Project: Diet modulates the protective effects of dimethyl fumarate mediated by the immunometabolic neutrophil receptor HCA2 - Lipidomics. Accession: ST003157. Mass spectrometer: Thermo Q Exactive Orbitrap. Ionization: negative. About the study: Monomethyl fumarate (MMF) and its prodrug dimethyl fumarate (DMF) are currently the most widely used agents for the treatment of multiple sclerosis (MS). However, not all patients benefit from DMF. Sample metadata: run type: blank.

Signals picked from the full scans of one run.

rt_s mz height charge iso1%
2063 818.553 2.3e4 - -
2063 729.477 2.2e4 - -
2063 565.800 2.2e4 - -
2063 650.776 2.2e4 - -
2063 448.873 2.1e4 - -
2063 896.755 2.0e4 - -
2063 600.854 2.0e4 - -
2063 1206.769 1.9e4 - -
2063 993.806 1.8e4 - -
2063 502.780 1.8e4 - -
2063 846.585 1.8e4 - -
2064 719.483 2.0e4 - -
2064 744.493 1.9e4 - -
2066 1202.783 2.7e4 - -
2066 1109.896 2.4e4 - -
2066 889.601 2.3e4 - -
2066 1098.803 2.3e4 - -
2066 861.346 2.2e4 - -
2066 966.739 2.1e4 - -
2066 1005.826 1.5e4 - -
2067 810.862 2.4e4 - -
2067 987.069 2.4e4 - -
2067 757.543 2.4e4 - -
2067 1055.787 2.3e4 - -
2067 774.543 2.3e4 - -
2067 1166.960 2.2e4 - -
2067 812.567 2.0e4 - -
2067 873.619 1.8e4 - -
2067 919.811 1.8e4 - -
2067 860.567 1.8e4 - -
2067 673.413 1.7e4 - -
2068 740.848 2.1e4 - -
2070 1070.795 2.4e4 - -
2070 1250.710 2.3e4 - -
2070 889.828 2.0e4 - -
2070 986.878 1.7e4 - -
2071 1476.723 2.5e4 - -
2071 1305.113 2.5e4 - -
2071 480.954 2.4e4 - -
2071 1540.724 2.4e4 - -
2071 1270.769 2.2e4 - -
2071 772.804 2.2e4 - -
2071 383.982 2.0e4 - -
2071 1184.960 1.9e4 - -
2071 1234.780 1.9e4 - -
2072 1389.208 1.8e4 - -
2072 757.508 1.7e4 - -
2072 970.884 1.5e4 - -
2074 1326.730 2.7e4 - -
2074 1051.777 2.5e4 - -
2074 851.823 1.9e4 - -
2074 1405.753 1.6e4 - -
2075 1338.759 2.4e4 - -
2075 326.188 2.3e4 - -
2075 647.861 1.9e4 - -
2075 682.858 1.6e4 - -
2076 1182.722 2.0e4 - -
2076 660.398 1.8e4 - -
2076 437.115 1.6e4 - -
2077 997.321 2.4e4 - -
2077 594.883 2.1e4 - -
2079 916.630 2.6e4 - -
2079 604.872 2.6e4 - -
2079 704.816 2.4e4 - -
2079 818.553 2.3e4 - -
2079 1223.026 1.9e4 - -
2079 1175.787 1.8e4 - -
2080 715.849 2.2e4 - -
2080 929.333 2.0e4 - -
2080 778.494 2.0e4 - -
2080 669.368 2.0e4 - -
2080 672.907 2.0e4 - -
2080 902.838 1.9e4 - -
2080 987.067 1.9e4 - -
2080 568.839 1.7e4 - -
2080 430.066 1.7e4 - -
2080 783.105 1.7e4 - -
2080 1239.021 1.6e4 - -
2081 908.860 2.8e4 - -
2081 673.449 2.4e4 - -
2081 774.543 2.4e4 - -
2081 1156.930 2.0e4 - -
2081 966.739 1.8e4 - -
2083 787.847 2.5e4 - -
2083 379.156 1.8e4 - -
2083 311.202 1.8e4 - -
2083 970.340 1.8e4 - -
2084 861.828 2.8e4 - -
2084 435.894 1.7e4 - -
2085 1285.764 1.8e4 - -
2085 479.803 1.6e4 - -
2087 1140.303 2.6e4 - -
2087 1100.799 2.5e4 - -
2087 821.841 2.1e4 - -
2087 883.649 2.0e4 - -
2087 908.779 2.0e4 - -
2087 873.620 1.9e4 - -
2087 572.852 1.9e4 - -
2087 656.716 1.8e4 - -
2087 1209.782 1.8e4 - -
2087 740.848 1.7e4 - -
2087 633.788 1.6e4 - -
2088 729.476 2.6e4 - -
2088 834.850 2.6e4 - -
2088 744.493 2.5e4 - -
2088 735.460 2.2e4 - -
2088 1194.997 2.1e4 - -
2088 752.460 2.0e4 - -
2088 954.808 2.0e4 - -
2088 662.382 1.9e4 - -
2088 718.445 1.8e4 - -
2088 928.679 1.8e4 - -
2088 840.635 1.8e4 - -
2088 806.526 1.6e4 - -
2088 902.897 1.6e4 - -
2090 1210.991 2.6e4 - -
2090 753.853 2.2e4 - -
2090 766.376 2.1e4 - -
2090 900.648 2.0e4 - -
2090 742.874 1.9e4 - -
2090 861.348 1.7e4 - -
2090 340.203 1.5e4 - -
2091 1044.834 2.7e4 - -
2091 804.817 2.2e4 - -
2091 1098.805 2.1e4 - -
2091 1168.787 2.0e4 - -
2091 788.812 1.9e4 - -
2091 917.633 1.7e4 - -
2091 1270.766 1.6e4 - -
2091 770.093 1.6e4 - -
2091 751.464 1.6e4 - -
2091 938.707 1.5e4 - -
2092 1239.022 2.7e4 - -
2092 1163.804 2.6e4 - -
2092 783.836 2.6e4 - -
2092 1351.772 2.5e4 - -
2092 719.860 2.4e4 - -
2092 968.824 2.2e4 - -
2092 1212.992 1.9e4 - -
2092 1039.817 1.9e4 - -
2093 760.862 2.7e4 - -
2093 736.829 2.1e4 - -
2093 768.900 2.0e4 - -
2093 964.823 2.0e4 - -
2093 970.884 1.5e4 - -
2095 688.741 2.4e4 - -
2095 992.774 1.8e4 - -
2095 1060.764 1.6e4 - -
2095 566.129 1.4e4 - -
2096 1138.783 2.0e4 - -
2097 682.858 2.1e4 - -
2097 1112.818 1.9e4 - -
2097 582.788 1.7e4 - -
2099 1408.735 2.4e4 - -
2099 997.323 2.1e4 - -
2099 660.399 1.7e4 - -
2100 1002.811 2.7e4 - -
2100 1154.926 2.6e4 - -
2100 651.366 2.6e4 - -
2100 861.826 2.4e4 - -
2100 827.351 2.3e4 - -
2100 692.447 2.1e4 - -
2100 828.849 1.9e4 - -
2100 1354.759 1.8e4 - -
2100 672.861 1.7e4 - -
2100 519.150 1.6e4 - -
2101 740.849 2.5e4 - -
2101 430.067 2.3e4 - -
2101 380.921 2.2e4 - -
2101 971.829 2.1e4 - -
2101 353.200 1.8e4 - -
2101 864.919 1.7e4 - -
2103 1608.701 2.0e4 - -
2104 1250.708 1.9e4 - -
2105 925.822 1.9e4 - -
2105 663.848 1.8e4 - -
2105 1090.779 1.7e4 - -
2105 1106.314 1.5e4 - -
2107 1134.797 2.1e4 - -
2107 1038.816 2.0e4 - -
2107 840.635 1.8e4 - -
2107 465.787 1.7e4 - -
2107 861.349 1.5e4 - -
2108 672.907 2.7e4 - -
2108 772.803 2.5e4 - -
2108 736.829 2.3e4 - -
2108 1107.804 2.1e4 - -
2108 1285.764 2.1e4 - -
2108 1059.796 1.9e4 - -
2108 1044.751 1.6e4 - -
2108 702.106 1.5e4 - -
2110 1554.735 2.7e4 - -
2110 1155.930 2.5e4 - -
2110 740.894 2.4e4 - -
2110 1476.721 2.1e4 - -
2110 1405.745 2.0e4 - -
2110 671.882 1.9e4 - -
2110 873.620 1.7e4 - -
2110 818.833 1.7e4 - -
2110 937.074 1.7e4 - -
